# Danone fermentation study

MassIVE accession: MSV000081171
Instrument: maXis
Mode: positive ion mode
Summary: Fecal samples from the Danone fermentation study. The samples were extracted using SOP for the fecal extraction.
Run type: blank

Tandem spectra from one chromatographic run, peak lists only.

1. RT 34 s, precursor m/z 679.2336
83.0201	5
326.8769	5
337.1031	72
338.1068	20
340.1156	4
365.1360	100
366.1361	41
374.9218	5
388.8858	5
428.7210	6
468.8886	7
469.9220	4
472.9888	6
473.8885	5
483.0374	4
496.0296	5
518.9648	6
540.7936	6
576.2506	5
606.8298	6
644.4219	7

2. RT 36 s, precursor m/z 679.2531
172.8643	5
267.9054	7
303.8674	8
324.8459	6
336.3521	6
337.1060	84
338.1079	18
362.8209	7
365.1372	100
366.1409	40
367.1470	9
370.8729	5
402.9334	5
406.2923	8
458.9827	6
477.9475	5
498.9508	5
511.0293	6
517.9426	5
523.5457	7
588.4863	8
634.7851	9

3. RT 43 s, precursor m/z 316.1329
105.0344	15
149.0593	100
150.0627	11

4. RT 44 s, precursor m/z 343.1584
77.0392	7
90.9784	8
105.0328	33
153.9893	4
163.0395	6
163.0749	100
164.0789	12
208.9161	5
227.0429	7
227.9932	5
235.0434	8
247.9704	4
263.0565	12
285.0882	5
331.7558	6
335.2060	8

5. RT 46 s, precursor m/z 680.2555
335.1824	4
336.1420	4
337.1023	43
365.0803	4
365.1355	100
366.1384	13
367.1463	9
422.7883	4
472.7274	5
636.5757	4
650.9828	7

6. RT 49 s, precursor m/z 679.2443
233.0791	5
243.0985	5
337.0171	5
337.1054	81
338.1156	11
339.1117	8
365.1375	100
366.0664	5
366.1343	36
447.0893	6
462.9815	6
470.8056	5
472.0210	7
480.0594	6
501.9431	6
508.1133	8
516.8648	7
520.2018	5
535.0333	5
556.8206	5
559.3615	5
572.9337	9

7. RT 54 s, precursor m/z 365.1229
149.0594	61
195.0487	94
200.8984	47
223.0603	89
229.2017	56
263.0385	47
267.0512	44
281.9911	92
302.0414	50
316.8474	56
322.9202	61
326.0303	94
333.3920	69
334.1013	100
337.2040	69
338.8953	58
342.9284	67
344.0705	72

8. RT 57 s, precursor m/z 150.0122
89.0564	19
99.0029	18
105.0334	100
106.0390	10
121.9674	12
131.9695	12
132.0065	18
139.0344	17
150.0113	22

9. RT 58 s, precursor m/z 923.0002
232.9286	12
245.9380	11
247.9334	48
248.9113	13
249.9357	16
250.9103	11
317.9362	11
321.9237	11
339.9332	12
341.9415	16
433.9381	15
451.9616	10
453.9498	26
454.9335	13
543.9664	11
545.9578	14
563.9653	13
565.9658	29
595.0471	10
677.9802	69
678.9667	11
789.9927	100

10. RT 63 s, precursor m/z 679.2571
105.0283	5
318.9783	5
337.0487	4
337.1037	34
338.1020	20
365.1346	100
366.1473	25
367.1463	4
395.7785	5
442.8605	6
457.6709	5
460.8302	4
461.4179	5
515.9834	5
533.8145	5
546.8788	4
566.2849	4
574.9589	7
593.8813	7
609.6112	4
634.7011	5
640.9059	6

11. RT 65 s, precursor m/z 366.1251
105.0094	44
105.0334	100
197.0189	79
198.9980	37
243.1015	40
244.0677	44
314.8641	44
345.9502	33
357.2285	50

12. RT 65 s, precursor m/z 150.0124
77.0433	10
105.0337	100
106.0358	25
122.0218	26
127.0109	12
133.0814	7
134.0974	8
135.1048	8
150.0158	32

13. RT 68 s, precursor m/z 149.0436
77.0377	6
78.9975	8
105.0330	100
121.9735	7
122.0230	7
130.0111	13
132.0033	17
135.1026	9

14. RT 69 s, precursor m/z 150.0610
77.0408	13
105.0340	89
106.0353	19
110.0086	13
112.0268	12
116.9642	10
127.0393	10
135.1051	13
150.0610	100

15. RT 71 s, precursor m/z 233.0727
105.0351	20
107.0414	8
148.9724	6
154.9383	7
192.9954	14
197.0096	24
209.0257	7
209.0722	7
210.0114	7
215.0224	13
219.9736	4
233.0756	100

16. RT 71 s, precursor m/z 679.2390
315.1105	4
320.8943	4
331.7877	5
337.1046	97
338.1085	12
348.9690	4
365.1353	100
365.1754	6
366.1408	45
367.1464	4
379.9413	4
389.3751	6
408.8973	5
424.9385	4
443.0978	5
504.9558	5
519.9653	5
531.8751	5
570.9910	4
610.9547	5
662.6268	5

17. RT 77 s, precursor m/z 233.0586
162.0054	59
170.9286	36
188.9251	30
193.0046	30
194.9498	32
197.0043	32
209.0670	100
215.0244	38
218.0743	48

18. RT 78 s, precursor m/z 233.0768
105.0309	8
106.0363	7
154.9427	7
162.9994	5
164.9415	5
178.9999	10
186.9325	7
197.0106	6
205.9486	7
209.0628	7
215.0229	12
220.0783	10
221.0336	8
221.0977	4
233.0798	100

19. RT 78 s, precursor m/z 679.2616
337.1058	55
338.0723	4
338.0999	11
365.1355	100
366.1394	18
367.1404	4
581.0668	4
610.0595	7
622.5875	5
623.4949	5
638.5355	5

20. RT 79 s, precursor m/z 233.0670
84.0826	34
105.0299	100
134.0193	40
160.9908	27
165.0398	27
186.9666	40
187.9602	36
193.9242	29
196.9538	31
197.0096	55
211.9856	36
214.9197	26
215.0249	31
216.0229	38
218.0677	44
223.8806	30
227.9531	33

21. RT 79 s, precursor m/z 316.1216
105.0343	12
149.0594	100
150.0609	12

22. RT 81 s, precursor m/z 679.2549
84.0453	5
181.0396	4
215.0101	9
337.1058	52
338.1083	8
345.8909	6
362.7291	5
365.1374	100
366.1342	23
453.0537	4
458.7362	7
510.7279	6
613.9116	8
632.5060	4
635.3520	6
651.4496	8

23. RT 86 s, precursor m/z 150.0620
105.0322	100
106.0265	8
122.0204	7
133.9661	9
135.1048	31
147.0390	12
150.0614	44

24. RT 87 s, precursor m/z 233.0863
105.0334	100
155.0377	38
158.9947	40
176.9848	40
179.0025	28
188.9309	45
190.9204	25
197.0125	52
198.0061	28
209.0667	63
215.0221	26

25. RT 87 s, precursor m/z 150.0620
95.0488	17
104.9706	12
105.0333	100
122.0236	13
135.1039	20
150.0608	28

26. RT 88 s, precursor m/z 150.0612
95.0470	12
105.0326	100
106.0367	17
122.0197	11
128.0230	12
150.0612	38

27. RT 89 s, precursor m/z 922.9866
216.9547	9
245.9378	8
247.9320	41
248.9221	9
319.9355	9
321.9299	26
341.9277	9
429.9617	10
433.9243	17
451.9619	15
453.9486	21
454.9630	8
523.9548	9
545.9711	10
565.9644	43
566.9551	16
675.9716	13
677.9742	59
789.9873	100
790.9655	11
791.0157	8
808.0071	12

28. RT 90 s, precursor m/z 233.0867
106.0413	49
133.1070	43
143.0014	54
153.0490	39
178.9986	100
181.0340	43
199.8251	44
221.0763	59
224.0379	51

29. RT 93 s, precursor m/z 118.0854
113.0329	14
115.5096	8
118.0869	100

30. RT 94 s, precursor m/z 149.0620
95.0495	1
105.0325	19
128.0166	2
132.0053	2
143.9146	2
149.0593	100

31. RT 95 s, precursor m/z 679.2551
132.9864	6
197.0098	6
244.1015	4
284.8792	6
337.0433	4
337.1022	32
338.1044	8
348.8402	6
364.3111	4
364.7317	5
365.1335	100
366.1358	44
367.7518	5
367.9472	6
422.7908	6
444.9180	8
495.5650	7
523.0684	5
523.3905	7
545.0637	6
554.0027	5
607.8057	5

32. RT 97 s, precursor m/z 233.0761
105.0332	14
106.9108	4
119.0006	5
163.0736	4
182.9978	5
197.0089	8
199.9915	4
209.0656	12
209.9455	3
215.0208	15
218.0689	23
221.0733	5
228.1137	4
233.0790	100

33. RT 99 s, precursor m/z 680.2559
337.1031	65
338.1062	13
365.1331	100
366.1381	15

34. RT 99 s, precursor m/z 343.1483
100.8516	4
105.0313	35
163.0732	100
163.1548	4
164.0782	21
198.0255	6
240.9455	6
254.9078	4
283.0234	7
285.0640	5
293.0752	5
294.0558	5
295.0912	5
303.0308	4
313.0627	8
321.0343	4

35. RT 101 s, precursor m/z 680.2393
101.9376	5
105.0359	6
337.1039	51
338.1041	18
338.9431	4
365.1360	100
366.1392	19
367.1399	17
368.9747	4
530.5977	5
600.3832	4

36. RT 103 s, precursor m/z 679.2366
231.0960	5
247.9328	8
288.0654	9
337.1031	71
338.1066	38
339.1108	6
365.1291	100
366.1397	31
367.1055	8
372.7408	7
390.0908	5
412.7272	5
444.3696	5
486.8818	6
502.5062	6
506.3994	7
528.3076	9
531.8061	5
540.1733	5
553.3428	5
623.1628	8
653.6534	6

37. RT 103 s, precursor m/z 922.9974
185.9513	7
187.9427	7
247.9361	13
248.9270	7
250.9115	10
256.9686	8
319.9330	17
321.9218	15
337.1272	8
341.9373	8
433.9468	9
451.9480	15
453.9519	12
565.9651	14
655.9739	9
657.9777	13
662.4520	9
675.9972	9
677.9781	72
789.9921	64
790.9869	16
923.0082	100

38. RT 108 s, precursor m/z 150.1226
105.0328	100
106.0377	30
122.0176	64
126.9956	23
130.9708	32
131.9924	36
135.1024	27
146.0273	26

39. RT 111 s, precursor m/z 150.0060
84.9634	9
99.0015	11
105.0329	100
122.0200	7
122.0926	5
124.0117	7
131.9293	7
135.1046	15
136.1034	8

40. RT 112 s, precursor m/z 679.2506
147.0337	5
337.1034	36
338.1084	9
365.1364	100
366.1378	28
439.0409	5
627.8749	5

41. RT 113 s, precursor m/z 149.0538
93.0201	7
105.0333	100
120.9716	8
122.0193	7
131.0896	10

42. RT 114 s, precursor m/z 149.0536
82.0132	7
105.0324	100
122.0173	5
129.9604	8
130.0030	8
135.1052	8
137.0421	6

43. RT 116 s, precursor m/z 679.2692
267.0536	5
310.9563	4
337.1032	60
337.9435	4
338.1046	17
365.0257	6
365.1358	100
366.1380	34
396.9275	4
499.3574	4
535.9340	6
538.0255	4
584.7377	6
593.9554	4

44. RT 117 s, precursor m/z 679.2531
223.0604	7
258.9372	4
318.1859	8
337.1034	64
337.1431	5
338.1092	25
354.8759	5
365.1355	100
366.1387	27
388.8998	5
393.4085	8
418.4336	7
418.9896	7
437.7084	8
454.8356	4
479.2716	7
479.8991	8
523.8936	5
548.9922	7
569.4799	5
599.0267	5
610.7675	5

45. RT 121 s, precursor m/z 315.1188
105.0339	14
149.0583	100
150.0640	13

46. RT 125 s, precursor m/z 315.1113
105.0343	11
149.0591	100
150.0641	13

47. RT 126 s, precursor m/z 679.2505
198.0223	6
337.1017	64
338.1039	20
339.0996	7
359.9023	4
365.0927	5
365.1347	100
366.1403	42
495.9031	6
581.9921	5
583.2117	6
643.3168	5

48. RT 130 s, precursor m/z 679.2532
215.0247	5
268.0457	4
337.1016	73
338.1063	9
363.3749	5
365.1364	100
366.1454	19
500.4547	6
522.7922	5
526.5097	4
575.8630	4
620.0237	5

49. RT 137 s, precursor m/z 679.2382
164.0763	4
337.1035	33
338.1051	10
364.0011	5
365.1357	100
366.1400	12
521.6606	5

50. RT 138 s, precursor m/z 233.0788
105.0316	13
123.0797	4
166.9979	8
211.0261	6
215.0190	6
218.0729	6
224.0550	5
233.0756	100

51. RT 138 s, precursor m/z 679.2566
218.0684	4
294.9755	5
337.0263	5
337.1013	55
338.1020	8
339.1126	8
365.1342	100
366.1375	29
495.7627	4
530.6735	4
560.5397	4
563.3144	6
607.9888	6
666.9498	5

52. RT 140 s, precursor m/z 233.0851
105.0349	100
149.0600	19
174.9964	19
178.9883	28
181.0232	17
186.0939	17
208.9367	17
209.0610	28
211.9404	19
228.9581	19

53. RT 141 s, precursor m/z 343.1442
77.0400	6
105.0347	18
108.0644	6
163.0424	8
163.0754	100
164.0740	11
200.9923	5
203.0542	7
206.9991	4
211.9316	4
247.0413	4
263.9745	6
293.9953	6
297.0696	4
304.0026	8
334.6730	6
341.2622	5

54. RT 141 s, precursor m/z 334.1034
105.0314	12
106.0346	6
149.0600	100
150.0457	5
150.0650	36
151.0646	20
160.9900	8
162.9964	10
176.0730	13
197.0082	5
238.0055	7
267.0515	8
270.9962	10
271.0858	6
271.1126	9
272.9639	9
281.0812	9
331.0356	11
334.1064	11

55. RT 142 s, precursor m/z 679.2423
238.0721	4
307.9519	4
326.8900	4
337.1044	58
338.1086	15
358.9192	5
365.0806	7
365.1366	100
366.0926	4
366.1381	12
367.1350	11
460.1585	4
474.8146	5
501.5610	4
594.4464	5

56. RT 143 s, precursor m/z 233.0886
105.0340	100
124.0400	34
168.9454	48
178.9970	30
190.9678	55
197.0143	36
199.9683	61
200.9813	32
205.0409	45
209.0706	64
212.0851	59
214.8638	41
215.0204	79
216.0113	41

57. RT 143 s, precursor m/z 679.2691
262.0694	4
326.8730	5
337.1066	57
338.0968	7
358.8375	5
365.1326	100
366.1381	21
381.0886	5
443.8282	4
500.0245	5
581.3763	4
610.9565	6
637.5543	4

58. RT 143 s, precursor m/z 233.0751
105.0341	19
115.0079	4
128.0672	3
165.0887	4
191.9888	5
193.9396	3
197.0141	7
209.0641	11
214.8654	3
214.9707	3
215.0161	10
218.0689	5
231.0536	5
233.0782	100

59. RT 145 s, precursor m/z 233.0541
105.0320	71
109.1019	24
111.0046	46
135.0753	39
159.0082	36
163.0074	26
179.0016	26
208.8560	30
215.0182	100
217.0357	29

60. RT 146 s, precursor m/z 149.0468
105.0341	100
121.0337	13
122.0206	13
132.0104	13
143.0481	14

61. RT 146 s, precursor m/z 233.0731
105.0342	9
120.9790	6
122.9676	4
123.0056	3
144.9922	5
150.9102	4
168.9856	5
170.0928	3
176.9359	4
180.0042	3
181.0056	4
188.9239	4
207.0616	3
207.9553	5
209.0696	6
210.0592	3
215.0203	11
218.0689	3
233.0768	100

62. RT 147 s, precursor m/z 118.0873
98.3406	9
115.5023	14
118.0844	100

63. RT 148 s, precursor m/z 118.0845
76.9328	6
89.9656	8
106.0272	7
118.0858	100
